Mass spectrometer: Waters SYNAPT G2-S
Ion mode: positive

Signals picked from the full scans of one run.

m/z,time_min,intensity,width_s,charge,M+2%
136.074,0.29,9.2e1,16,-,-
126.972,0.56,1.5e3,28,-,-
268.947,0.62,2.3e3,21,-,-
244.080,0.76,2.2e3,12,-,-
219.047,0.76,1.2e3,20,-,-
198.075,0.84,3.0e3,17,-,-
143.118,0.84,3.0e3,13,-,-
138.091,0.84,2.8e3,17,-,-
173.092,0.84,2.8e3,20,-,-
172.097,0.84,2.6e3,22,-,-
126.091,0.84,2.5e3,13,-,-
199.021,0.84,2.1e3,13,-,-
176.128,0.84,2.0e3,13,-,-
123.055,0.84,2.0e3,24,-,-
332.096,0.84,1.4e3,29,-,-
453.125,0.84,1.4e3,17,-,-
176.068,0.84,1.4e3,17,-,-
260.056,0.84,1.3e3,28,-,-
233.113,0.90,2.8e3,12,-,-
142.938,0.90,2.6e3,17,-,-
187.108,0.90,2.4e3,17,-,-
155.082,0.90,2.4e3,36,-,-
185.041,0.90,2.3e3,17,-,-
274.090,0.90,8.2e2,28,-,-
203.035,0.90,7.7e2,53,-,-
437.972,0.98,3.0e3,15,-,-
250.959,0.98,1.5e3,20,-,-
130.123,0.98,9.4e2,25,-,-
311.074,1.04,2.9e3,16,-,-
169.060,1.04,2.2e3,25,-,-
288.143,1.04,1.9e3,25,-,-
197.006,1.04,1.8e3,16,-,-
261.987,1.04,9.4e2,16,-,-
274.072,1.04,9.1e2,16,-,-
173.961,1.04,7.9e2,20,-,-
116.107,1.10,2.8e3,15,-,-
212.054,1.10,2.8e3,15,-,-
265.085,1.10,2.3e3,12,-,-
159.065,1.10,2.2e3,15,-,-
288.050,1.10,1.5e3,25,-,-
303.069,1.18,3.0e3,16,-,-
226.069,1.18,2.6e3,20,-,-
169.097,1.18,2.1e3,16,-,-
268.970,1.18,1.7e3,28,-,-
143.034,1.18,1.5e3,13,-,-
280.092,1.18,1.1e3,25,-,-
213.036,1.18,8.4e2,16,-,-
201.073,1.24,2.0e3,16,-,-
283.075,1.24,1.4e3,21,-,-
311.037,1.24,1.1e3,12,-,-
124.991,1.24,1.0e3,35,-,-
281.073,1.24,9.6e2,20,-,-
258.019,1.24,5.9e2,20,-,-
264.028,1.31,2.7e3,16,-,-
156.138,1.31,2.6e3,20,-,-
300.107,1.31,2.6e3,12,-,-
328.087,1.31,2.1e3,16,-,-
142.097,1.31,2.0e3,12,-,-
185.092,1.31,1.9e3,25,-,-
167.083,1.31,1.5e3,25,-,-
313.118,1.31,1.0e3,16,-,-
224.052,1.37,2.5e3,16,-,-
175.048,1.37,2.0e3,13,-,-
136.931,1.37,1.7e3,73,-,-
242.102,1.37,1.6e3,25,-,-
149.019,1.37,5.6e2,25,-,-
144.992,1.37,5.2e2,20,-,-
375.088,1.37,4.4e2,15,-,-
284.073,1.45,3.0e3,15,-,-
104.071,1.45,2.6e3,16,-,-
143.081,1.45,2.0e3,20,-,-
183.067,1.45,1.3e3,20,-,-
195.912,1.45,7.3e2,32,-,-
200.091,1.45,6.4e2,45,-,-
167.032,1.51,2.9e3,16,-,-
148.039,1.51,2.7e3,40,-,-
362.083,1.51,2.7e3,16,-,-
233.113,1.51,2.5e3,12,-,-
166.123,1.51,2.2e3,12,-,-
359.035,1.51,2.2e3,16,-,-
186.054,1.51,2.1e3,20,-,-
157.097,1.51,1.2e3,25,-,-
251.136,1.51,1.1e3,28,-,-
283.139,1.51,9.5e2,23,-,-
338.093,1.51,4.7e2,25,-,-
115.966,1.51,3.8e2,23,-,-
236.016,1.57,2.7e3,23,-,-
155.081,1.57,2.5e3,20,-,-
168.029,1.57,2.2e3,23,-,-
130.123,1.57,1.1e3,12,-,-
248.111,1.57,1.1e3,16,-,-
113.964,1.57,1.0e3,53,-,-
264.974,1.65,1.1e3,15,-,-
108.044,1.70,1.5e3,32,-,-
159.066,1.78,3.0e3,20,-,-
217.105,1.78,2.9e3,24,-,-
332.112,1.78,2.5e3,12,-,-
229.097,1.78,2.3e3,20,-,-
350.122,1.78,2.2e3,23,-,-
184.076,1.78,1.9e3,17,-,-
308.150,1.78,1.8e3,66,-,-
201.074,1.84,2.9e3,20,-,-
158.081,1.84,2.7e3,17,-,-
229.067,1.84,2.5e3,17,-,-
122.060,1.84,1.5e3,58,-,-
151.087,1.92,3.0e3,16,-,-
288.088,1.92,2.6e3,34,-,-
241.067,1.92,2.5e3,17,-,-
193.097,1.92,2.5e3,17,-,-
293.112,1.92,2.3e3,21,-,-
368.097,1.92,2.3e3,37,-,-
299.109,1.92,2.2e3,25,-,-
216.068,1.92,2.1e3,24,-,-
236.128,1.92,2.0e3,41,-,-
124.076,1.92,1.9e3,20,-,-
162.092,1.92,1.6e3,24,-,-
394.113,1.92,1.5e3,21,-,-
243.082,1.98,2.9e3,37,-,-
367.099,1.98,2.7e3,25,-,-
145.064,2.05,2.9e3,21,-,-
234.112,2.05,2.8e3,29,-,-
246.112,2.05,2.5e3,37,-,-
453.098,2.05,2.4e3,21,-,-
199.095,2.05,2.2e3,37,-,-
304.118,2.05,2.1e3,24,-,-
250.107,2.05,2.0e3,21,-,-
242.139,2.05,1.9e3,21,-,-
294.133,2.05,1.5e3,29,-,-
221.128,2.05,1.5e3,25,-,-
220.133,2.05,1.4e3,21,-,-
163.039,2.13,2.8e3,46,-,-
183.064,2.13,2.5e3,33,-,-
439.120,2.13,2.5e3,34,-,-
215.089,2.13,2.2e3,29,-,-
246.077,2.13,2.1e3,21,-,-
181.086,2.19,3.0e3,45,-,-
365.084,2.19,2.8e3,20,-,-
135.080,2.19,2.6e3,58,-,-
355.098,2.19,2.5e3,33,-,-
382.114,2.19,2.3e3,33,-,-
357.115,2.19,2.3e3,46,-,-
161.060,2.19,2.1e3,54,-,-
278.102,2.19,2.1e3,49,-,-
413.106,2.19,1.8e3,34,-,-
330.134,2.19,1.7e3,29,-,-
141.069,2.19,1.4e3,46,-,-
325.125,2.27,3.0e3,37,-,-
205.122,2.27,2.8e3,24,-,-
151.111,2.27,2.8e3,17,-,-
249.074,2.27,2.3e3,37,-,-
407.094,2.27,2.0e3,37,-,-
276.123,2.27,1.6e3,49,-,-
255.120,2.27,1.5e3,25,-,-
421.109,2.33,1.3e3,37,-,-
293.099,2.41,1.8e3,37,-,-
313.162,2.41,1.4e3,32,-,-
251.090,2.53,2.2e3,41,-,-
233.081,2.53,2.2e3,37,-,-
354.189,2.53,2.2e3,41,-,-
253.105,2.53,2.2e3,25,-,-
279.085,2.53,1.8e3,32,-,-
261.073,2.53,1.7e3,25,-,-
405.116,2.53,1.6e3,32,-,-
203.069,2.53,1.5e3,46,-,-
245.080,2.53,1.3e3,20,-,-
285.113,2.61,3.0e3,29,-,-
293.136,2.61,2.0e3,24,-,-
299.146,2.61,2.0e3,29,-,-
357.187,2.61,1.8e3,29,-,-
109.101,2.61,1.4e3,34,-,-
403.099,2.61,1.2e3,22,-,-
399.163,2.67,9.8e2,17,-,-
303.085,2.75,2.5e3,37,-,-
244.095,2.75,1.6e3,60,-,-
201.164,2.75,1.5e3,37,-,-
207.138,2.81,2.7e3,41,-,-
279.093,2.81,2.4e3,126,-,-
137.096,2.81,2.2e3,62,-,-
121.101,2.81,2.1e3,49,-,-
221.153,2.81,2.1e3,25,-,-
189.128,2.81,1.8e3,45,-,-
163.112,2.81,1.6e3,44,-,-
161.132,2.81,1.5e3,45,-,-
217.123,2.81,1.2e3,82,-,-
276.122,2.89,1.1e3,37,-,-
337.163,2.94,2.3e3,32,-,-
454.211,2.94,1.2e3,62,-,-
175.075,2.94,1.1e3,42,-,-
304.154,2.94,9.4e2,20,-,-
266.136,2.94,8.0e2,24,-,-
268.125,2.94,7.6e2,37,-,-
301.073,2.94,7.0e2,35,-,-
235.095,3.00,2.8e3,24,-,-
409.108,3.00,2.2e3,20,-,-
281.136,3.00,2.1e3,12,-,-
251.162,3.00,1.9e3,42,-,-
231.063,3.00,1.4e3,33,-,-
441.170,3.00,1.4e3,28,-,-
451.158,3.00,1.0e3,37,-,-
419.094,3.00,9.6e2,28,-,-
